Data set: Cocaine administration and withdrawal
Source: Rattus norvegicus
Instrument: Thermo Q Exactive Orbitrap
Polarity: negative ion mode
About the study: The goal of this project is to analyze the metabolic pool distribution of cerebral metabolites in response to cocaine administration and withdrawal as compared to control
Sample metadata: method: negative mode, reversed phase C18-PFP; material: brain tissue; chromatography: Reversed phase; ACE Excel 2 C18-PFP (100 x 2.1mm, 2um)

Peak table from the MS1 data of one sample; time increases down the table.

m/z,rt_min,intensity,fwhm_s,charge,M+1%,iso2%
522.2,1.82,1.1e4,2,1,40,-
390.1,1.82,1.1e4,3,-,-,-
901.9,1.82,7.6e3,1,1,58,-
600.1,1.82,5.5e3,4,-,-,-
395.1,1.83,4.1e4,1,1,17,16
437.2,1.83,6.9e3,5,-,-,-
922.1,1.83,6.4e3,3,-,-,-
428.2,1.84,7.5e3,2,-,-,-
419.2,1.84,5.7e3,3,-,-,-
153.1,1.85,1.6e4,2,-,-,-
276.2,1.85,6.1e3,3,-,-,-
759.1,1.85,2.3e4,2,-,-,-
443.2,1.85,1.3e4,2,1,33,11
187.1,1.85,7.8e3,2,-,-,-
240.0,1.86,1.7e4,2,-,-,-
341.1,1.86,1.7e4,2,1,19,16
436.2,1.87,2.4e4,4,-,-,-
386.2,1.87,1.4e4,2,-,-,-
270.1,1.87,1.0e4,2,-,-,-
304.1,1.87,7.8e3,2,-,-,-
352.1,1.88,3.5e4,2,1,16,6
531.2,1.88,7.2e3,10,-,-,-
374.2,1.88,7.0e3,3,-,-,-
272.0,1.88,3.1e4,2,1,17,-
775.1,1.88,1.2e4,3,-,-,-
319.2,1.88,5.9e3,3,-,-,-
786.0,1.89,5.7e3,4,-,-,-
499.2,1.90,4.0e4,2,1,24,15
241.0,1.90,2.1e4,2,1,28,-
356.0,1.90,1.7e4,2,1,26,-
125.1,1.90,1.6e4,2,-,-,-
488.1,1.90,6.2e3,2,-,-,-
337.0,1.91,1.1e4,3,1,23,-
990.1,1.91,5.6e3,3,-,-,-
526.2,1.92,2.5e4,2,1,32,19
331.1,1.92,2.1e4,2,-,-,-
414.2,1.92,8.3e3,2,1,41,-
551.2,1.92,8.2e3,4,-,-,-
332.1,1.92,8.1e3,2,-,-,-
296.2,1.92,6.2e3,2,-,-,-
596.4,1.92,9.2e3,3,1,43,-
315.2,1.92,7.4e3,2,-,-,-
737.3,1.92,7.1e3,5,-,-,-
912.2,1.92,6.5e3,4,-,-,-
387.3,1.92,5.9e3,2,-,-,-
218.1,1.93,3.5e4,3,-,-,-
345.1,1.93,3.0e4,2,1,22,8
245.1,1.93,2.8e4,1,1,16,-
249.1,1.93,2.4e4,2,1,17,12
215.1,1.93,2.3e4,2,-,-,-
240.1,1.93,2.2e4,2,-,-,-
540.4,1.93,2.1e4,2,1,38,29
367.3,1.93,1.9e4,2,-,-,-
187.1,1.93,1.8e4,2,-,-,-
344.4,1.93,1.7e4,2,-,-,-
413.2,1.93,1.2e4,2,-,-,-
385.2,1.93,1.1e4,3,1,41,-
311.1,1.93,1.1e4,2,-,-,-
154.1,1.93,1.0e4,2,-,-,-
714.3,1.93,1.0e4,3,-,-,-
231.2,1.93,1.0e4,3,-,-,-
560.2,1.93,9.2e3,2,1,48,-
364.1,1.93,9.1e3,2,-,-,-
592.2,1.93,6.9e3,2,-,-,-
476.2,1.93,6.8e3,3,-,-,-
365.2,1.93,6.7e3,3,-,-,-
379.2,1.93,6.2e3,3,-,-,-
580.2,1.93,5.9e3,4,-,-,-
295.1,1.93,5.8e3,2,-,-,-
192.1,1.93,5.8e3,2,-,-,-
986.1,1.93,5.5e3,3,-,-,-
506.2,1.93,5.4e3,3,-,-,-
735.2,1.93,5.4e3,6,-,-,-
314.2,1.94,9.8e3,2,-,-,-
170.2,1.94,8.1e3,3,-,-,-
210.1,1.94,7.2e3,2,-,-,-
228.1,1.94,7.1e3,3,-,-,-
919.0,1.94,7.0e3,4,-,-,-
732.0,1.94,6.0e3,2,1,52,-
298.2,1.94,5.7e3,2,-,-,-
564.3,1.95,9.6e3,2,1,35,-
375.2,1.95,9.2e3,2,-,-,-
497.2,1.95,8.5e3,2,1,39,-
308.2,1.95,7.0e3,3,-,-,-
563.3,1.95,6.7e3,4,-,-,-
359.2,1.95,6.2e3,6,-,-,-
368.2,1.95,2.8e4,2,-,-,-
293.1,1.95,1.6e4,2,1,16,-
803.4,1.95,1.1e4,3,-,-,-
322.1,1.95,9.5e3,2,-,-,-
556.2,1.95,8.5e3,4,-,-,-
417.2,1.95,5.9e3,4,-,-,-
683.1,1.96,1.8e4,2,1,35,14
351.1,1.96,1.1e4,2,-,-,-
335.2,1.96,8.1e3,3,-,-,-
574.4,1.96,7.7e3,4,-,-,-
675.2,1.96,7.1e3,4,1,49,-
536.3,1.96,6.5e3,2,-,-,-
147.0,1.96,6.5e3,3,-,-,-
518.2,1.96,5.7e3,4,-,-,-
861.8,1.97,1.9e4,2,1,75,-
516.2,1.97,1.2e4,2,1,50,-
194.1,1.97,1.1e4,2,-,-,-
842.3,1.97,9.7e3,5,-,-,-
355.2,1.97,6.1e3,3,-,-,-
358.2,1.98,1.5e4,3,-,-,-
219.1,1.98,7.6e3,3,-,-,-
387.1,1.98,5.9e3,2,-,-,-
459.2,1.98,5.5e3,3,-,-,-
178.1,1.98,2.3e4,2,-,-,-
431.1,1.98,7.5e3,2,-,-,-
489.1,1.99,4.0e4,2,1,35,-
533.1,1.99,2.7e4,1,1,40,-
438.2,1.99,2.0e4,2,1,31,-
823.2,1.99,1.5e4,2,1,27,-
541.3,1.99,1.4e4,1,-,-,-
555.2,1.99,1.3e4,2,-,-,-
361.2,1.99,9.6e3,3,1,33,-
350.1,1.99,9.3e3,2,-,-,-
557.2,1.99,7.5e3,3,-,-,-
430.2,1.99,6.7e3,2,-,-,-
653.2,1.99,6.6e3,4,-,-,-
300.2,2.00,1.0e4,2,-,-,-
728.2,2.00,9.8e3,4,1,72,28
306.1,2.00,8.5e3,1,-,-,-
875.2,2.00,6.1e3,3,1,51,-
744.9,2.00,5.9e3,3,-,-,-
745.5,2.00,5.6e3,3,-,-,-
716.4,2.01,1.2e4,2,1,72,-
776.1,2.01,1.1e4,5,-,-,-
283.2,2.01,8.0e3,2,-,-,-
410.2,2.01,6.8e3,2,-,-,-
481.3,2.01,5.6e3,3,-,-,-
695.1,2.01,1.3e4,3,1,20,-
694.3,2.01,1.2e4,4,-,-,-
702.3,2.01,5.6e3,4,-,-,-
194.1,2.02,2.3e4,2,1,10,-
477.2,2.02,1.1e4,2,1,26,-
592.2,2.03,3.2e4,3,1,26,11
251.2,2.03,1.1e4,2,1,21,-
319.2,2.03,1.1e4,2,-,-,-
402.2,2.03,8.3e3,2,-,-,-
590.3,2.04,2.2e4,3,1,52,-
762.3,2.04,5.4e3,2,-,-,-
485.4,2.05,6.3e3,6,-,-,-
352.2,2.05,6.0e3,2,-,-,-
496.2,2.05,5.5e3,1,-,-,-
416.2,2.05,2.3e4,2,-,-,-
810.2,2.05,1.2e4,3,1,43,27
311.1,2.05,1.1e4,2,-,-,-
178.1,2.05,8.1e3,3,-,-,-
877.1,2.05,6.3e3,3,-,-,-
331.1,2.06,2.3e4,2,1,18,13
411.2,2.06,1.6e4,2,1,23,13
406.3,2.06,1.1e4,2,-,-,-
430.1,2.06,9.9e3,3,-,-,-
425.3,2.06,6.2e3,2,-,-,-
337.1,2.07,2.3e4,2,1,18,11
728.5,2.07,1.4e4,2,-,-,-
179.1,2.07,1.0e4,2,-,-,-
930.0,2.07,9.6e3,3,1,42,-
438.0,2.07,7.2e3,3,-,-,-
493.9,2.07,6.9e3,1,-,-,-
622.3,2.07,5.7e3,3,1,48,-
754.1,2.08,4.0e4,2,1,39,14
692.0,2.08,2.5e4,2,1,29,-
540.2,2.08,2.1e4,3,1,31,21
616.1,2.08,9.4e3,3,-,-,-
948.9,2.08,8.1e3,3,1,38,-
182.0,2.08,1.4e4,2,-,-,-
257.2,2.08,7.8e3,3,-,-,-
680.2,2.09,4.0e4,2,1,40,14
502.1,2.09,2.3e4,2,1,21,-
549.2,2.09,1.3e4,3,1,36,-
766.0,2.09,1.2e4,3,1,32,-
315.1,2.09,7.2e3,2,-,-,-
702.3,2.09,6.8e3,2,-,-,-
545.8,2.09,6.2e3,2,-,-,-
395.2,2.10,3.1e4,1,-,-,-
455.2,2.10,1.2e4,2,-,-,-
434.1,2.10,8.8e3,2,-,-,-
328.1,2.10,6.7e3,3,1,32,-
480.3,2.10,6.6e3,3,-,-,-
387.2,2.10,5.6e3,2,1,32,-
584.0,2.11,7.9e3,4,-,-,-
737.9,2.11,6.4e3,2,-,-,-
363.1,2.12,3.2e4,2,1,16,-
221.1,2.12,6.7e3,3,-,-,-
376.8,2.12,4.1e4,2,-,-,-
652.9,2.12,2.0e4,3,1,37,-
399.1,2.12,1.8e4,2,-,-,-
537.1,2.12,1.5e4,2,1,33,-
725.8,2.12,1.2e4,3,-,-,-
727.1,2.12,1.0e4,2,-,-,-
864.1,2.12,9.6e3,1,1,72,-
728.0,2.12,8.5e3,2,1,59,-
866.0,2.12,8.3e3,2,1,39,-
164.1,2.12,6.4e3,3,-,-,-
212.0,2.13,2.9e4,2,1,22,-
260.1,2.13,1.5e4,2,-,-,-
